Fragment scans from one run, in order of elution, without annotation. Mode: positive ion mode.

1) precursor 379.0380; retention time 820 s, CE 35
strong (>30%): 310.9673 310.0822

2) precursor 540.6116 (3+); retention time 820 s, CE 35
strong (>30%): 736.5289 491.4222
medium (5-30%): 865.4658 710.5957 709.5931 636.7267 583.3380 523.1724 516.6982 502.6475 498.4003 489.9386 456.1672 454.1229 407.2316
weak (<5%): 1221.1342 850.0524 505.1819

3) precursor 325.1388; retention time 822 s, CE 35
strong (>30%): 307.7614 269.1705 268.1541 146.0946
medium (5-30%): 306.6871
weak (<5%): 212.1583

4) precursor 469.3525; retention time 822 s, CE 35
strong (>30%): 459.7409 440.8153 424.2592 421.1220 412.7687 393.9761 378.7472 332.2234 322.1485 307.0505 265.0064
medium (5-30%): 450.9764 433.0255 423.1984 417.3207 393.0009 382.3172 334.9274

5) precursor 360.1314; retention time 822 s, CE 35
strong (>30%): 181.0285
medium (5-30%): 342.7517 163.0999 135.0791 117.1143
weak (<5%): 341.8198

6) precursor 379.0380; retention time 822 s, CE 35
strong (>30%): 310.9513 310.0692

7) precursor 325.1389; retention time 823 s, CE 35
strong (>30%): 307.8030 146.0555
medium (5-30%): 306.6775 269.2259 268.1811

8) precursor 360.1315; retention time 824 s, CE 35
strong (>30%): 180.9778
medium (5-30%): 163.0935 135.0922 117.0466
weak (<5%): 341.6523

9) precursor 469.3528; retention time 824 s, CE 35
strong (>30%): 460.4380 454.1792 451.0324 422.9558 392.9808 335.1158 279.1881 234.8829
medium (5-30%): 440.9134 414.9024 393.9857 379.7386 363.0760 358.8032 322.0513 312.1517 260.9184 197.2213

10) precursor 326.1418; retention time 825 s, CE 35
strong (>30%): 308.7827 269.2086
medium (5-30%): 307.8563 282.1005 270.2213 268.1642 212.9308 194.1114 146.1514
weak (<5%): 285.1310 284.1797 283.1956 281.2869 233.1656 229.1253 218.1356 181.1763 128.0209

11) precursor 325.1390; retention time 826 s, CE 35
strong (>30%): 307.8097 146.0708
medium (5-30%): 307.0635 269.3060 268.2107
weak (<5%): 306.2249

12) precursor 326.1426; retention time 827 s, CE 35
strong (>30%): 308.8263 282.1112 270.2834 269.2227 146.1559
medium (5-30%): 307.9313 268.3148
weak (<5%): 317.1477 297.2475 294.2368 284.1560 280.2562 233.1718 215.2369 212.0819 191.1807 185.1103 182.2139

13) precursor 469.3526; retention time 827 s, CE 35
strong (>30%): 460.7023 451.2299 423.0050 379.1592 335.2030 307.0517 289.0886 261.0119
medium (5-30%): 413.2223 393.9658 377.3819 333.3277 308.1684 291.2152 279.2294 274.1236 229.7527 195.9381

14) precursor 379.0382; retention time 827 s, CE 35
strong (>30%): 310.9793 309.9928

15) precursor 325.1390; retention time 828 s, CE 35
strong (>30%): 307.8525 268.1520 146.1367
medium (5-30%): 307.1223 269.2948
weak (<5%): 306.1900 212.1877

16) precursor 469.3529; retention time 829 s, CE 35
strong (>30%): 456.9605 451.1212 424.9513 423.0060 306.9731
medium (5-30%): 426.7984 408.2173 379.8097 377.1128 334.7559 321.1432 316.7448 293.8099 287.8951 277.0961 273.1401 258.9760 144.8112

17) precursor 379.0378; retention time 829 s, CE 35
strong (>30%): 310.9803 309.9841
weak (<5%): 333.1033

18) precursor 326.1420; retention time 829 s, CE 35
strong (>30%): 309.0650 282.0687 270.1802 269.1791 146.1390
medium (5-30%): 306.1883 279.8925 268.1920 262.2504 233.2220
weak (<5%): 313.8260 290.1964 260.2462 229.1244 214.1845 213.2651 182.0961 164.0872

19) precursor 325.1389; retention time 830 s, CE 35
strong (>30%): 307.9539 269.2669 268.1978
medium (5-30%): 307.0551
weak (<5%): 306.2631 302.0076 282.1140 212.0596

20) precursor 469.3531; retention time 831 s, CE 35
strong (>30%): 396.9822 371.1553 334.8735 306.8550
medium (5-30%): 452.2310 451.1748 441.2046 425.2339 423.8902 422.7752 380.7017 329.1876 311.0960 289.1837 270.9112 260.9693 238.2710 211.2695

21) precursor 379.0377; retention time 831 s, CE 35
strong (>30%): 310.9693 310.0062

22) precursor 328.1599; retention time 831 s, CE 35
strong (>30%): 310.7548 149.0495
medium (5-30%): 284.1689 165.9919 118.0782 103.1364

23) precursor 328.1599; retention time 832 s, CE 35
strong (>30%): 310.9233 310.1168 149.1608
medium (5-30%): 284.0738 166.0034 103.0363
weak (<5%): 319.0122 287.0327 281.8776

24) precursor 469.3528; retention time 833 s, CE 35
strong (>30%): 451.1630 334.8860 321.2277 307.1497
medium (5-30%): 456.3434 441.1902 433.2423 422.9157 412.4729 410.0380 395.7228 371.2154 352.8918 348.3155 340.2213 290.9326 289.8148 261.0594

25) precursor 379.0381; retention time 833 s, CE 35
strong (>30%): 310.9710 309.9878

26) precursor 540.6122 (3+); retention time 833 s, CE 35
strong (>30%): 736.5252 525.6571 522.8129 513.7289 464.3356 411.1906 327.7851 317.9843 311.3133 310.0850
medium (5-30%): 499.2402 465.5944 442.2122 409.0654 366.0869 349.1334 283.0899 281.8397

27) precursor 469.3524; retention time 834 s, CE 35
strong (>30%): 452.5215 451.0142 447.2444 442.2201 425.4372 412.3815 382.3216 381.0675 363.2028 334.8869 322.2938 306.9085 301.6975 261.0962
medium (5-30%): 405.0222 379.3239 350.9328 231.0080

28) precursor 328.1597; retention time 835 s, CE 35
strong (>30%): 310.6903 149.1107
medium (5-30%): 309.6806 284.1227 166.0807
weak (<5%): 295.0957 282.1185 251.9034

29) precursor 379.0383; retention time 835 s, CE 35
strong (>30%): 310.9737 310.0010

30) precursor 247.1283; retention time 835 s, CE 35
strong (>30%): 230.1095 118.1582
medium (5-30%): 229.1048
weak (<5%): 201.1337 184.0754 148.0989 130.1752

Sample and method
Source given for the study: Brassica oleracea var. capitata
Mass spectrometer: LTQ-FT (Thermo Fisher Scientific)
Sample: organism: Brassica oleracea var. capitata; cultivar: Kinkei201gou; tissue: leaf
Dataset: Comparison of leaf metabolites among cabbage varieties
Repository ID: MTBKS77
